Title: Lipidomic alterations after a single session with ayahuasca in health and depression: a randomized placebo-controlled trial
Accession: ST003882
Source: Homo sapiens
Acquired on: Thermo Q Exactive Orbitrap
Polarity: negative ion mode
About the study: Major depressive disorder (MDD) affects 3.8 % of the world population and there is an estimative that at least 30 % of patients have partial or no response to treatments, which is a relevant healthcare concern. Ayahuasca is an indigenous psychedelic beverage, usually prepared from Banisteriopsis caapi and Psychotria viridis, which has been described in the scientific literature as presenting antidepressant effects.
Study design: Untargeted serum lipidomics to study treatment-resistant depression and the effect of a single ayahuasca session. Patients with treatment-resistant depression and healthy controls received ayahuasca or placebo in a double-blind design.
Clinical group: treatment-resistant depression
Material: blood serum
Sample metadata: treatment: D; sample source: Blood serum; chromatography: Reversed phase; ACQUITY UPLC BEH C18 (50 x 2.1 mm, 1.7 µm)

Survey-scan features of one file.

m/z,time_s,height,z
188.898,53,1.1e5,-
157.012,53,1.1e5,-
141.026,53,9.5e4,-
215.054,53,8.9e4,-
322.956,53,8.6e4,-
167.002,53,8.0e4,-
141.012,54,4.1e5,-
261.015,54,3.6e5,-
148.970,54,2.0e5,-
329.176,54,1.3e5,-
148.991,54,1.2e5,-
230.028,54,1.2e5,-
335.033,54,1.1e5,-
263.012,54,1.1e5,-
132.030,54,9.9e4,-
163.076,54,9.4e4,-
373.010,54,8.4e4,-
194.968,54,7.8e4,-
263.140,54,4.1e5,-
141.061,54,2.2e5,-
340.967,54,2.0e5,-
469.029,54,1.3e5,-
277.156,54,1.3e5,-
215.140,54,1.1e5,-
440.949,54,1.1e5,-
178.095,54,1.0e5,-
378.153,54,9.5e4,-
257.052,54,9.0e4,-
495.318,54,7.8e4,-
141.028,54,7.7e4,-
243.171,55,4.5e5,-
141.011,55,4.0e5,-
358.945,55,2.2e5,-
229.156,55,1.8e5,-
309.171,55,1.7e5,-
291.008,55,1.7e5,-
165.092,55,1.2e5,-
380.208,55,1.1e5,-
329.017,55,1.0e5,-
155.108,55,9.0e4,-
187.109,56,3.9e5,-
221.155,56,3.7e5,-
449.150,56,2.2e5,-
448.307,56,2.0e5,-
473.239,56,1.9e5,-
220.146,56,1.7e5,-
496.890,56,1.6e5,-
333.207,56,1.5e5,-
187.134,56,1.4e5,-
447.134,56,1.3e5,-
457.182,56,1.1e5,-
331.192,56,1.0e5,-
283.029,56,9.0e4,-
474.908,56,8.2e4,-
195.139,57,2.4e5,-
225.062,57,1.9e5,-
556.857,57,1.9e5,-
227.165,57,1.3e5,-
175.072,57,9.5e4,-
372.866,57,8.1e4,-
221.012,57,8.0e4,-
265.148,57,4.1e5,-
131.035,57,3.6e5,-
149.045,57,3.2e5,-
243.062,57,2.7e5,-
321.080,57,2.4e5,-
140.972,57,2.3e5,-
279.039,57,2.1e5,-
201.125,57,1.9e5,-
213.026,57,1.9e5,-
275.026,57,1.9e5,-
306.058,57,1.8e5,-
298.990,57,1.2e5,-
396.876,57,1.2e5,-
125.024,57,1.2e5,-
241.181,57,1.0e5,-
261.059,57,1.0e5,-
254.907,57,9.4e4,-
281.036,57,9.1e4,-
295.957,57,8.7e4,-
616.823,57,8.7e4,-
129.019,57,7.5e4,-
144.111,58,2.2e5,-
478.934,58,1.8e5,-
206.010,58,1.7e5,-
263.018,58,1.4e5,-
129.031,58,1.2e5,-
500.916,58,9.1e4,-
414.887,59,3.9e5,-
221.067,59,3.6e5,-
199.038,59,2.2e5,-
267.074,59,1.5e5,-
163.061,59,1.5e5,-
277.181,59,1.4e5,-
397.931,59,1.4e5,-
195.087,59,1.2e5,-
379.156,59,7.5e4,-
181.072,60,3.8e5,-
597.255,60,2.1e5,-
306.027,60,1.4e5,-
208.985,60,1.1e5,-
219.046,60,1.1e5,-
150.056,60,9.9e4,-
563.270,60,9.6e4,-
209.067,60,8.6e4,-
244.067,60,8.4e4,-
467.192,60,4.0e5,1
222.029,60,3.9e5,-
217.048,60,3.0e5,-
169.123,60,1.7e5,-
418.967,60,1.6e5,-
141.063,60,1.5e5,-
186.052,60,1.1e5,-
333.155,60,1.0e5,-
387.203,60,8.6e4,-
468.308,60,7.4e4,-
337.965,60,7.3e4,-
241.108,61,2.1e5,-
433.208,61,1.9e5,-
407.171,61,1.8e5,-
283.119,61,1.4e5,-
297.008,61,9.6e4,-
136.017,62,4.3e5,-
534.820,62,1.1e5,-
199.053,62,8.3e4,-
329.161,62,8.0e4,-
421.187,63,4.3e5,-
246.994,63,1.0e5,-
334.993,63,8.4e4,-
456.843,63,7.5e4,-
257.103,63,7.5e4,-
297.134,63,4.6e5,1
135.045,63,3.7e5,-
262.070,63,2.9e5,-
333.111,63,1.6e5,-
489.303,63,9.2e4,-
514.324,64,2.9e5,1
487.306,64,2.5e5,-
357.156,64,2.3e5,-
146.025,64,2.2e5,-
313.182,64,1.2e5,-
443.260,64,1.2e5,-
265.044,64,1.0e5,-
511.350,64,8.7e4,-
285.086,65,2.6e5,-
301.145,65,2.3e5,-
393.172,65,1.3e5,-
463.197,65,9.8e4,-
415.197,65,9.2e4,-
353.200,65,8.3e4,-
345.015,65,7.7e4,-
301.129,65,7.4e4,-
141.011,66,4.1e5,-
421.224,66,1.9e5,-
112.052,66,1.8e5,-
480.188,66,1.6e5,-
361.166,66,1.3e5,-
352.057,66,1.1e5,-
183.139,66,1.1e5,-
424.198,66,1.1e5,-
396.146,66,1.0e5,-
454.172,66,8.8e4,-
263.013,66,7.8e4,-
449.098,66,7.6e4,-
140.972,66,2.1e5,-
223.028,66,1.3e5,-
237.950,66,1.2e5,-
165.041,67,4.0e5,-
240.945,67,1.1e5,-
158.061,67,1.1e5,-
793.381,68,4.3e5,1
215.065,68,1.3e5,-
769.336,68,1.2e5,-
294.094,68,1.2e5,-
188.046,68,1.1e5,-
283.191,68,8.6e4,-
225.062,68,7.9e4,-
246.075,68,4.0e5,-
198.075,68,3.4e5,-
315.927,68,3.1e5,-
796.355,68,2.0e5,1
316.924,68,1.5e5,-
147.045,68,1.1e5,-
226.075,68,1.0e5,-
293.946,68,9.8e4,-
176.950,68,8.7e4,-
150.002,69,3.4e5,-
212.065,69,2.0e5,-
144.028,69,1.9e5,-
249.049,69,1.4e5,-
491.229,69,1.3e5,-
376.891,69,1.1e5,-
141.026,69,9.4e4,-
235.921,69,9.0e4,-
285.207,69,7.6e4,-
453.169,70,3.3e5,-
141.063,70,2.0e5,-
519.224,70,1.7e5,1
271.228,70,1.4e5,-
248.080,70,8.4e4,-
